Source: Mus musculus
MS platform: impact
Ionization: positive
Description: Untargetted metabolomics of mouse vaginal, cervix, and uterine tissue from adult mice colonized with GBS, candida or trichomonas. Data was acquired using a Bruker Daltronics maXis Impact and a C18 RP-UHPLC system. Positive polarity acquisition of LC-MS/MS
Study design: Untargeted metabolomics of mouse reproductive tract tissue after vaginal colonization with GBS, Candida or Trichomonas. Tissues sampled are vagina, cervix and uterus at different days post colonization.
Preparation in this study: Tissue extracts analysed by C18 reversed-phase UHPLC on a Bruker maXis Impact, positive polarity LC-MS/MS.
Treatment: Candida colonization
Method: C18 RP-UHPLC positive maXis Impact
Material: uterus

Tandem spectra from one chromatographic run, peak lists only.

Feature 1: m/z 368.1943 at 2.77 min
{"MZ": [176.1061,283.1401,368.1929], "abundance": [9,11,100]}

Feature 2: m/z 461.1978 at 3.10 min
{"MZ": [129.1030,150.0910,285.1315,459.1843,461.1992], "abundance": [2,2,2,10,100]}

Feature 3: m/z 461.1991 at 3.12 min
{"MZ": [139.1108,177.0311,179.0484,196.1152,459.1839,461.1990], "abundance": [2,3,2,2,31,100]}

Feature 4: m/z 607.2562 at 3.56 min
{"MZ": [102.0577,607.2577], "abundance": [4,100]}

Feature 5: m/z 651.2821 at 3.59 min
{"MZ": [86.0973,649.2691,651.2853], "abundance": [2,24,100]}

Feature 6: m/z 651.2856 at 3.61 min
{"MZ": [110.0719,129.1021,649.2646,651.2842], "abundance": [8,7,34,100]}

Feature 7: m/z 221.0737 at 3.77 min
{"MZ": [131.0586,132.0680,133.0727,147.0538,148.0620,149.0652,176.9786,180.0343,181.0404,194.9885], "abundance": [14,49,5,32,41,4,6,100,8,3]}

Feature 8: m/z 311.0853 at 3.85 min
{"MZ": [92.0510,108.0458,154.0632,155.0705,156.0134,156.0789,173.0606,218.0258,245.1068,311.0857], "abundance": [21,37,11,7,38,100,7,8,11,17]}

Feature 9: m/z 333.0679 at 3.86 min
{"MZ": [92.0513,108.0465,156.0113,156.0783,177.0513,202.1097,214.0904,230.0808,248.0611,333.0687], "abundance": [4,5,4,10,5,6,4,3,5,100]}

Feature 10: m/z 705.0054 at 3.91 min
{"MZ": [84.0839,86.0991,102.0588,104.0567,129.1065,136.0809,149.0806,187.1501,260.1151,604.4086], "abundance": [29,44,23,25,100,45,26,38,53,23]}

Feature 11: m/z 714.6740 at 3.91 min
{"MZ": [84.0843,86.0999,102.0580,104.0566,129.1064,136.0801,149.0800,187.1501,215.1463,260.1149], "abundance": [36,38,23,25,100,40,25,39,27,61]}

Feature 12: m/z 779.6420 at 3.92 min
{"MZ": [84.0839,86.0996,104.0564,129.1065,149.0795,187.1508,260.1153,661.4322,725.9564,726.4559], "abundance": [28,38,33,100,31,41,79,29,32,28]}

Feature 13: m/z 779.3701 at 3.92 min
{"MZ": [86.0999,104.0564,129.1063,136.0802,149.0791,187.1501,260.1148,373.2022,725.9559,726.4552], "abundance": [35,28,100,32,34,43,80,31,41,30]}

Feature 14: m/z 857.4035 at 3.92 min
{"MZ": [86.0997,104.0562,129.1065,187.1506,215.1459,260.1147,373.2019,725.9538,726.4546,790.0050], "abundance": [36,34,80,46,31,100,41,32,36,37]}

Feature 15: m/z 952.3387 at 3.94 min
{"MZ": [86.1001,104.0568,129.1070,149.0795,187.1507,215.1470,260.1153,373.2037,725.9542,854.0387], "abundance": [32,22,47,22,38,28,100,38,23,21]}

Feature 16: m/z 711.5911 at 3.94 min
{"MZ": [84.0843,86.1000,102.0586,104.0566,129.1069,136.0806,186.1301,187.1507,215.1471,260.1158], "abundance": [30,42,27,25,100,38,22,35,22,57]}

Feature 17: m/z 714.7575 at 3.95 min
{"MZ": [84.0842,86.0998,129.1070,136.0809,149.0797,187.1507,215.1465,260.1169,373.2055,661.4335], "abundance": [33,38,100,37,24,41,24,51,24,25]}

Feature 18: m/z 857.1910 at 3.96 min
{"MZ": [86.0983,104.0543,129.1038,149.0763,187.1463,215.1418,260.1102,300.1230,373.1945,789.9938], "abundance": [53,44,77,38,47,30,100,31,35,28]}

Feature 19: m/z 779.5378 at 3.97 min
{"MZ": [84.0827,86.0970,104.0548,129.1040,149.0766,187.1473,260.1105,661.4193,725.9453,726.4431], "abundance": [24,23,26,100,28,24,63,24,27,25]}

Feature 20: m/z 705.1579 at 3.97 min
{"MZ": [84.0830,86.0979,104.0549,110.0723,120.0819,129.1039,136.0783,185.1679,187.1473,260.1103], "abundance": [34,40,16,19,23,100,29,21,25,36]}

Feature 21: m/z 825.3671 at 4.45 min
{"MZ": [86.0968,129.1031,297.1507,825.3739], "abundance": [4,4,2,100]}

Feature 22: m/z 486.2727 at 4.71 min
{"MZ": [135.0646,202.1185,232.1151,245.1301,484.2583,486.2717], "abundance": [5,3,5,3,19,100]}

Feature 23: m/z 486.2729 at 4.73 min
{"MZ": [134.0570,202.1061,428.8531,484.2523,486.2731], "abundance": [3,3,3,8,100]}

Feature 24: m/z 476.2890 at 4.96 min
{"MZ": [162.0240,250.1777,251.1810,474.2736,474.7626,476.2881], "abundance": [2,100,9,5,2,96]}

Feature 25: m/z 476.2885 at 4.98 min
{"MZ": [153.1302,240.1278,250.1776,251.1807,474.2730,476.2881], "abundance": [3,3,44,5,7,100]}

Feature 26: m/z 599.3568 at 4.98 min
{"MZ": [104.1065,184.0735,373.1915,375.1989,377.2216,597.3428,599.3583], "abundance": [5,16,3,4,5,9,100]}

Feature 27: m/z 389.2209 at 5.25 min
{"MZ": [387.1986,389.2206], "abundance": [5,100]}

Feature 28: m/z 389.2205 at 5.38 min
{"MZ": [389.2197], "abundance": [100]}

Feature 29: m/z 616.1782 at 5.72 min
{"MZ": [184.0725,498.1553,555.1669,556.1689,557.0823,557.1646,558.1653,559.1682,614.1801,616.1766], "abundance": [1,1,2,1,1,31,11,2,8,100]}

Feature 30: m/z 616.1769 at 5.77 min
{"MZ": [498.1556,540.0184,555.1700,557.1640,558.1656,559.1676,614.1807,616.1776], "abundance": [1,1,2,28,13,2,8,100]}

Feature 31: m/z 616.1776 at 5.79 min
{"MZ": [498.1502,499.1569,543.1431,555.1674,556.1714,557.1646,558.1662,559.1693,614.1841,616.1777], "abundance": [2,1,1,2,1,35,13,2,6,100]}

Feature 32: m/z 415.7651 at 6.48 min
{"MZ": [104.1063,167.0422,184.0724,277.1536,317.1821,331.2156,335.1890,336.1949,353.1978,413.2289], "abundance": [22,16,69,22,19,21,100,17,81,26]}

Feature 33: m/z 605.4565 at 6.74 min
{"MZ": [81.0707,95.0857,105.0700,119.0854,131.0848,145.1005,157.1012,303.2310,477.3709,605.4562], "abundance": [14,18,21,18,25,14,14,23,14,100]}

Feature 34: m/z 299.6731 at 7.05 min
{"MZ": [104.1064,112.9903,131.0008,136.9302,149.0116,154.9423,172.9522,184.0732,198.9674,216.9781], "abundance": [56,28,25,20,27,27,25,100,24,26]}

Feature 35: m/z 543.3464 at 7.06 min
{"MZ": [86.0961,104.1067,146.9814,184.0739,341.3049,342.3079,487.2799,488.2829,506.3607,543.3462], "abundance": [4,42,14,3,16,3,100,15,6,5]}

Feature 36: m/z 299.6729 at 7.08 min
{"MZ": [104.1061,112.9918,131.0008,136.9323,149.0106,154.9418,184.0725,198.9681,216.9810,228.9744], "abundance": [20,22,23,16,19,23,100,35,22,24]}

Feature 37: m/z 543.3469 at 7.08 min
{"MZ": [86.0973,104.1070,146.9818,164.9905,184.0730,341.3055,342.3076,487.2799,488.2820,506.3606], "abundance": [5,38,18,2,4,21,3,100,19,2]}

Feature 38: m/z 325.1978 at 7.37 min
{"MZ": [119.0865,186.2222,187.2307,325.2001], "abundance": [11,100,14,49]}

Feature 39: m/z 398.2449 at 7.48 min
{"MZ": [86.0966,163.0130,184.0737,331.2180,337.2034,338.2043,339.2207,358.2294,396.2327,398.2445], "abundance": [3,3,5,5,4,3,5,3,4,100]}

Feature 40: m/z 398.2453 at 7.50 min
{"MZ": [86.0966,163.0150,184.0720,337.2054,339.2196,398.2455], "abundance": [2,2,4,5,4,100]}

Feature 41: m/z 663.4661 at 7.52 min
{"MZ": [184.0726,185.0810,481.3420,661.4329,663.4664], "abundance": [42,3,3,3,100]}

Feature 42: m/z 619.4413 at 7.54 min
{"MZ": [184.0709,351.9605,393.9699,415.9691,455.9846,475.9949,477.9892,540.0059,558.0138,619.4405], "abundance": [8,5,8,6,9,6,17,46,13,100]}

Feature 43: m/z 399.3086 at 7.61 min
{"MZ": [175.0148,184.0707,231.0730,311.2956,337.2019,399.3081], "abundance": [6,2,1,3,2,100]}

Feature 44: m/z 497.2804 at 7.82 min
{"MZ": [184.0725,216.9777,264.2676,362.2629,362.7631,371.2661,380.2710,441.2189,442.2211,497.2784], "abundance": [10,8,6,11,5,18,9,22,6,100]}

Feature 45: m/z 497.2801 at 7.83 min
{"MZ": [184.0738,322.3519,323.3519,362.2603,371.2643,371.7716,380.2670,441.2172,442.2189,497.2781], "abundance": [10,6,5,9,15,6,7,27,6,100]}

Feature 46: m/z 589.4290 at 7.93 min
{"MZ": [184.0714,367.1871,478.3225,506.3667,519.2619,520.2709,589.4289], "abundance": [14,4,6,7,19,10,100]}

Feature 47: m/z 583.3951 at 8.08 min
{"MZ": [583.3953], "abundance": [100]}

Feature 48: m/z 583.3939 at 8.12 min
{"MZ": [184.0729,580.3680,583.3954], "abundance": [6,4,100]}

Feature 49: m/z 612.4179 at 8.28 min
{"MZ": [184.0727,612.4145], "abundance": [4,100]}

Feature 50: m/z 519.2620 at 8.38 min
{"MZ": [184.0712,362.2529,363.1731,419.2357,516.3989,517.3960,519.2620], "abundance": [5,3,5,3,24,4,100]}

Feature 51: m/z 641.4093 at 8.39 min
{"MZ": [283.2661,311.2859,638.3733,639.3231,639.3900,641.4088], "abundance": [2,2,2,3,20,100]}

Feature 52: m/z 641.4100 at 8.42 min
{"MZ": [184.0719,283.2610,311.2967,639.3923,641.4083], "abundance": [2,2,3,20,100]}

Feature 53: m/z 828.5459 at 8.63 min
{"MZ": [146.9812,184.0728,645.4867,646.4902,649.5146,769.4788,770.4861,773.5066,774.5182,828.5497], "abundance": [20,100,15,8,16,12,7,12,5,24]}

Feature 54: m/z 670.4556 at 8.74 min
{"MZ": [184.0726,283.2631,311.2968,667.4180,668.4137,668.6412,670.4585], "abundance": [4,2,3,2,3,2,100]}

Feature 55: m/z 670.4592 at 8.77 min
{"MZ": [184.0728,311.2926,563.3757,667.4255,670.4586], "abundance": [2,3,2,2,100]}

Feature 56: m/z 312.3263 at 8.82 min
{"MZ": [88.0758,312.3255], "abundance": [22,100]}

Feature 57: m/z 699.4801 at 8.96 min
{"MZ": [87.0430,184.0739,311.2991,313.2725,339.2913,633.1549,664.4364,696.4503,697.5018,699.4782], "abundance": [2,21,2,3,3,2,3,2,2,100]}

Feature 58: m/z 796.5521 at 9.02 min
{"MZ": [146.9809,184.0728,185.0762,613.4818,737.4734,738.4812,780.5549,794.5406,794.5989,796.5479], "abundance": [9,100,8,13,13,6,6,7,6,11]}

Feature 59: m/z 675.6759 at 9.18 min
{"MZ": [156.1394,184.0723,185.0753,303.3045,321.3129,338.3425,339.3446,340.3468,673.4401,673.7713], "abundance": [7,95,7,7,29,100,41,6,12,13]}

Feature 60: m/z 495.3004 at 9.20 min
{"MZ": [158.9646,495.3013], "abundance": [1,100]}
